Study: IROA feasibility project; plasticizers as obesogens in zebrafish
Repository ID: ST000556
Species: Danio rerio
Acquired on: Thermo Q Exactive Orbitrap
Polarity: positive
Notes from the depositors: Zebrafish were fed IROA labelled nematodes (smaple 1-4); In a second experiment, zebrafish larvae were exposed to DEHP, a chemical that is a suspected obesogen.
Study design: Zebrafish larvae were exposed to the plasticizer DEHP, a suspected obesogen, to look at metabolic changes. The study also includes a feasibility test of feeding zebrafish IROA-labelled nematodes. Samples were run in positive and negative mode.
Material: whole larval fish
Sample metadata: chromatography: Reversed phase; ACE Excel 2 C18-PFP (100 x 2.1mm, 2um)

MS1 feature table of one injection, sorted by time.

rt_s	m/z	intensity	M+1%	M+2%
705	155.106	1.3e5	11	-
705	247.130	5.0e4	-	-
706	79.018	2.2e5	-	-
706	89.507	1.1e5	-	-
706	82.022	1.2e5	-	-
707	213.148	1.1e5	14	-
707	295.189	8.2e4	18	-
708	89.507	1.1e5	-	-
708	79.018	2.1e5	-	-
709	304.175	6.5e4	-	-
709	309.130	1.2e5	17	-
709	113.059	7.2e4	-	-
709	837.256	5.6e4	49	-
710	89.507	1.1e5	-	-
710	103.037	5.6e4	-	-
711	82.022	1.1e5	-	-
711	73.532	5.1e4	-	-
711	172.169	7.0e4	10	-
712	317.150	1.9e5	19	-
712	209.154	1.1e5	16	-
712	185.627	6.1e4	-	-
712	261.087	8.1e4	17	-
713	89.507	1.0e5	-	-
714	188.061	7.6e4	17	-
715	482.370	2.2e5	26	5
715	186.185	6.2e4	-	-
715	487.322	5.1e4	-	-
716	102.007	6.5e4	-	-
716	465.340	5.8e4	32	-
716	171.138	1.2e5	12	-
717	73.532	4.7e4	-	-
718	261.193	1.1e5	11	-
718	239.211	7.3e4	13	-
718	90.507	5.5e4	-	-
718	157.122	1.2e5	11	-
719	139.111	8.4e4	-	-
719	169.159	6.6e4	15	-
720	79.018	2.1e5	-	-
720	82.022	1.0e5	-	-
720	293.173	5.9e4	20	-
721	259.189	7.3e4	16	-
721	255.158	6.8e4	18	-
722	89.507	1.0e5	-	-
722	367.332	7.3e4	26	-
724	215.070	2.2e5	16	-
724	172.169	1.5e5	12	-
725	89.507	1.1e5	-	-
726	185.153	6.1e4	-	-
726	209.190	8.2e4	-	-
726	102.062	5.7e4	-	-
726	183.138	5.0e4	-	-
727	89.507	8.9e4	-	-
727	219.137	6.8e4	18	-
727	181.086	6.7e4	-	-
727	199.093	1.0e5	-	-
727	161.096	7.1e4	-	-
727	262.143	2.9e5	18	-
727	219.606	1.1e5	27	-
728	203.107	2.1e5	15	-
728	328.211	7.8e4	19	-
729	79.018	1.9e5	-	-
731	79.018	2.0e5	-	-
731	333.166	1.6e5	21	-
731	216.096	9.4e4	23	-
731	293.174	4.7e4	-	-
731	89.507	9.4e4	-	-
732	209.154	2.5e5	14	-
732	153.127	5.6e4	-	-
732	317.279	5.4e4	-	-
732	89.507	9.5e4	-	-
733	73.532	5.0e4	-	-
733	309.169	9.8e4	16	-
734	135.080	1.0e5	-	-
734	79.018	2.1e5	-	-
734	227.201	8.6e4	12	-
735	114.017	4.8e4	-	-
735	502.290	1.3e5	37	-
735	285.205	6.2e4	24	-
736	92.522	1.2e5	-	-
737	295.190	6.0e4	23	-
738	318.300	1.2e5	21	-
739	540.411	1.8e5	36	8
739	90.507	5.3e4	-	-
739	523.385	5.2e4	32	-
739	102.007	5.0e4	-	-
740	79.018	1.8e5	-	-
740	345.227	6.3e4	26	-
740	373.293	8.3e4	22	-
740	391.306	6.8e4	28	-
741	171.138	1.9e5	13	-
741	413.288	1.2e5	24	-
741	89.507	8.6e4	-	-
741	255.195	6.7e4	17	-
741	277.178	5.2e4	18	-
742	183.174	5.6e4	13	-
742	111.117	1.2e5	12	-
742	331.002	8.8e4	9	11
742	239.162	6.0e4	-	-
743	327.006	2.7e5	11	96
743	290.269	6.9e4	18	-
743	348.989	6.3e4	-	-
743	350.987	5.7e4	19	41
743	186.221	1.8e5	13	-
744	89.507	8.6e4	-	-
744	90.507	5.1e4	-	-
745	149.023	1.5e5	10	-
745	245.077	2.6e5	14	-
745	79.018	1.6e5	-	-
745	163.133	1.9e5	9	-
745	359.239	1.8e5	19	-
745	103.075	6.4e4	-	-
747	191.143	2.0e5	15	-
748	213.148	1.2e5	17	-
748	89.507	8.1e4	-	-
748	195.137	7.0e4	13	-
748	79.018	1.8e5	-	-
750	376.201	2.0e5	24	7
750	273.206	4.7e4	-	-
751	89.507	8.0e4	-	-
751	311.185	1.3e5	-	-
751	288.254	4.8e4	-	-
752	79.018	1.9e5	-	-
753	228.120	3.0e5	24	-
753	414.214	1.7e5	25	10
753	768.539	9.7e4	52	-
753	434.310	9.1e4	24	-
753	773.497	9.0e4	55	-
753	419.302	7.7e4	37	-
753	89.507	7.6e4	-	-
753	405.285	5.9e4	29	-
753	423.296	5.6e4	21	-
753	751.511	5.4e4	32	-
753	108.536	5.2e4	-	-
755	200.201	1.9e5	14	-
755	111.117	3.7e5	9	-
755	82.537	1.5e5	-	-
755	217.180	9.0e4	13	-
755	169.093	5.0e4	-	-
755	542.322	5.6e4	32	-
755	193.122	1.3e5	14	-
756	79.018	1.6e5	-	-
756	502.290	1.5e5	31	6
756	244.262	1.3e5	19	-
756	89.507	7.6e4	-	-
757	79.018	1.6e5	-	-
757	181.122	1.0e5	14	-
757	241.142	8.8e4	14	-
758	279.192	6.2e4	16	-
758	257.210	5.6e4	21	-
758	544.341	1.1e5	32	-
758	263.102	3.9e5	14	-
758	357.120	6.4e4	15	-
759	202.086	1.1e5	12	-
759	364.223	7.5e4	29	-
759	272.257	2.4e5	17	-
759	293.152	4.8e4	-	-
759	85.101	6.5e4	-	-
760	598.449	9.0e4	39	-
761	295.189	2.9e5	21	-
761	330.227	8.4e4	15	-
761	217.104	6.5e4	19	-
761	239.127	5.3e4	-	-
761	335.184	4.8e4	23	-
761	104.107	1.1e5	-	-
762	88.076	1.6e5	-	-
762	335.218	1.3e5	19	-
762	288.289	9.1e4	21	-
762	313.236	7.7e4	22	-
762	120.081	1.3e5	11	-
762	520.338	7.6e4	28	-
762	302.135	3.0e5	18	-
762	89.507	6.4e4	-	-
763	79.018	1.6e5	-	-
763	82.537	1.3e5	-	-
763	299.256	8.3e4	19	-
763	219.195	1.1e5	13	-
763	236.222	6.5e4	15	-
764	89.507	7.7e4	-	-
765	200.237	1.8e5	14	-
765	244.226	5.3e4	-	-
766	186.185	7.6e4	10	-
766	79.018	1.5e5	-	-
766	82.022	6.0e4	-	-
766	196.591	8.6e4	28	-
766	225.148	8.0e4	11	-
766	339.153	5.2e4	-	-
767	437.193	2.6e5	26	4
767	415.212	1.4e5	31	-
767	432.237	8.2e4	25	-
767	460.269	7.7e4	27	-
767	453.166	5.7e4	27	-
768	281.247	1.5e5	22	-
768	299.256	1.4e5	22	-
768	171.138	1.2e5	12	-
768	339.250	6.1e4	21	-
768	334.294	4.9e4	-	-
768	332.119	1.1e5	27	17
768	153.127	6.4e4	-	-
768	297.081	2.1e5	26	14
768	223.063	1.6e5	-	-
768	197.537	1.0e5	27	-
768	315.092	5.8e4	27	-
768	219.174	1.2e5	16	-
770	79.018	1.4e5	-	-
772	249.182	1.3e5	12	-
772	89.507	6.3e4	-	-
772	227.199	1.7e5	15	-
772	244.226	5.2e4	-	-
773	79.018	1.6e5	-	-
773	200.201	1.1e5	15	-
773	227.128	1.3e5	11	-
773	227.164	1.0e5	15	-
773	249.109	8.2e4	-	-
775	251.164	2.5e5	18	-
775	288.289	6.2e4	17	-
775	231.158	6.1e4	12	36
775	253.140	4.8e4	-	-
775	294.262	1.3e5	20	-
775	277.237	1.2e5	15	-
775	299.219	1.2e5	17	-
775	89.507	6.5e4	-	-
776	323.219	5.2e4	19	-
777	528.410	6.8e4	-	-
777	223.169	5.0e4	-	-
778	258.279	1.4e5	18	-
778	265.179	9.8e4	18	-
778	185.153	8.5e4	11	-
778	339.250	2.8e5	21	-
778	317.268	2.5e5	18	-
778	219.138	1.8e5	24	-
778	334.294	1.4e5	17	-
778	263.237	6.9e4	18	-
779	484.382	1.0e5	25	-
779	255.193	4.0e5	16	-
779	233.210	2.6e5	15	-
779	250.238	7.9e4	17	-
780	241.107	6.9e4	13	-
780	215.163	6.0e4	-	-
780	200.201	4.9e4	-	-
780	233.190	1.1e5	20	-
781	89.506	6.7e4	-	-
781	227.199	6.5e4	15	-
782	440.358	1.6e5	26	-
782	256.263	5.2e4	-	-
782	104.107	1.4e5	-	-
782	79.018	1.2e5	-	-
782	568.337	1.2e5	34	9
783	281.172	7.4e4	16	-
784	79.018	1.2e5	-	-
784	401.288	7.3e4	29	-
784	396.332	2.4e5	23	4
784	197.190	6.9e4	19	-
785	379.303	5.8e4	20	-
785	89.507	6.7e4	-	-
786	179.106	3.1e5	11	-
786	307.188	5.7e4	-	-
787	89.506	6.5e4	-	-
787	252.196	4.9e4	-	-
787	141.091	6.0e4	-	-
788	352.304	2.6e5	20	4
788	335.279	1.5e5	20	-
788	357.261	1.1e5	21	-
788	317.172	1.4e5	21	-
789	196.151	3.4e5	-	-
789	295.189	3.2e5	20	-
789	79.018	1.1e5	-	-
789	217.122	1.1e5	17	-
789	214.253	1.3e5	18	-
790	197.153	1.6e5	13	-
790	484.382	5.8e4	31	-
790	313.233	2.3e5	17	-
790	308.279	2.2e5	20	-
790	291.252	1.8e5	17	-
791	79.018	1.2e5	-	-
792	89.507	6.5e4	-	-
792	443.233	5.1e4	31	-
792	221.117	4.9e4	-	-
792	105.033	4.7e4	-	-
792	440.358	9.1e4	31	-
792	163.075	6.1e4	-	-
793	253.179	7.0e4	17	-
794	269.209	1.8e5	14	-
794	247.226	1.2e5	15	-
794	264.253	4.6e4	17	-
795	107.049	7.8e4	-	-
795	205.122	7.7e4	13	-
795	149.059	7.2e4	-	-
795	79.018	1.1e5	-	-
796	115.075	5.0e4	-	-
796	396.332	1.3e5	21	-
796	193.123	4.8e4	18	-
797	79.018	1.1e5	-	-
797	89.506	5.6e4	-	-
798	259.189	8.4e4	15	-
798	70.013	1.1e5	-	-
798	79.018	1.0e5	-	-
798	315.194	5.1e4	27	-
799	255.232	4.9e4	-	-
799	89.506	5.5e4	-	-
800	352.304	1.6e5	21	-
800	335.279	7.9e4	27	-
800	357.261	6.6e4	23	-
801	129.070	5.4e4	-	-
801	79.018	9.4e4	-	-
801	383.165	1.8e5	21	4
801	221.117	1.1e5	15	-
802	378.213	6.6e4	19	-
802	308.279	1.4e5	19	-
802	291.252	1.2e5	-	-
802	313.233	1.3e5	19	-
802	79.018	1.0e5	-	-
803	267.172	2.0e5	15	-
803	289.154	4.9e4	13	-
804	149.059	1.0e5	11	-
804	79.018	8.6e4	-	-
804	89.507	6.2e4	-	-
804	121.028	4.7e4	-	-
804	178.568	1.3e5	21	-
807	79.018	9.0e4	-	-
807	200.201	1.5e5	16	-
807	396.332	1.1e5	23	-
808	378.213	5.9e4	20	-
808	247.226	8.3e4	-	-
808	301.215	1.2e5	23	-
808	79.018	8.6e4	-	-
808	89.507	5.1e4	-	-
809	182.190	4.9e4	-	-
809	269.209	1.8e5	14	-
810	89.507	5.8e4	-	-
811	79.018	8.7e4	-	-
811	185.153	1.2e5	14	-
811	167.142	5.4e4	-	-
811	335.279	3.0e5	19	-
811	357.261	2.6e5	17	-
811	249.184	9.3e4	15	-
811	355.223	5.8e4	19	-
812	81.521	3.9e5	-	-
813	167.034	3.0e5	9	-
814	225.148	3.5e5	14	-
814	155.070	6.6e4	-	-
815	337.103	3.5e5	22	3
815	149.059	1.5e5	10	-
815	79.018	7.9e4	-	-
815	315.122	5.6e4	-	-
815	336.309	4.9e4	19	-
815	81.521	3.8e5	-	-
815	322.271	7.3e4	23	-
815	229.143	7.0e4	-	-
815	282.279	7.1e4	22	-
816	228.269	1.9e5	17	-
816	430.888	8.8e4	14	87
816	428.890	4.8e4	-	-
816	199.169	1.6e5	13	-
816	181.159	4.7e4	-	-
817	437.205	7.6e4	21	-
817	499.314	5.0e4	26	-
817	444.307	2.0e5	23	5
817	457.302	7.7e4	27	-
817	430.293	5.5e4	16	-
818	271.227	9.7e4	16	-
819	324.286	2.9e5	18	-
819	110.522	4.9e4	-	-
820	247.226	3.5e5	15	-
820	264.253	1.2e5	17	-
821	79.018	7.5e4	-	-
821	89.507	5.4e4	-	-
821	392.252	4.7e4	-	-
822	170.097	5.6e4	-	-
822	251.127	5.1e4	-	-
823	258.279	2.5e5	17	-
823	89.507	4.9e4	-	-
824	282.279	7.5e4	19	-
824	322.271	7.4e4	21	-
827	297.241	5.4e4	24	-
827	117.070	5.3e4	-	-
827	79.018	6.5e4	-	-
827	255.231	5.2e4	-	-
828	325.144	1.4e5	20	-
828	251.069	2.2e5	16	-
828	370.200	7.1e4	27	-
828	240.232	9.6e4	18	-
828	267.195	7.4e4	18	-
828	197.096	7.2e4	18	-
829	81.521	3.1e5	-	-
829	221.117	7.7e4	14	-
830	271.227	8.4e4	18	-
830	219.175	8.3e4	16	-
830	237.184	6.1e4	20	-
830	260.201	4.9e4	-	-
833	81.521	2.5e5	-	-
834	81.521	2.7e5	-	-
834	297.081	1.8e5	25	16
834	223.063	1.4e5	-	-
834	445.254	1.2e5	30	-
834	167.055	1.1e5	-	-
834	190.071	1.0e5	-	-
834	427.068	8.3e4	32	28
834	406.139	8.0e4	37	23
834	405.262	7.8e4	24	-
834	149.045	7.3e4	-	-
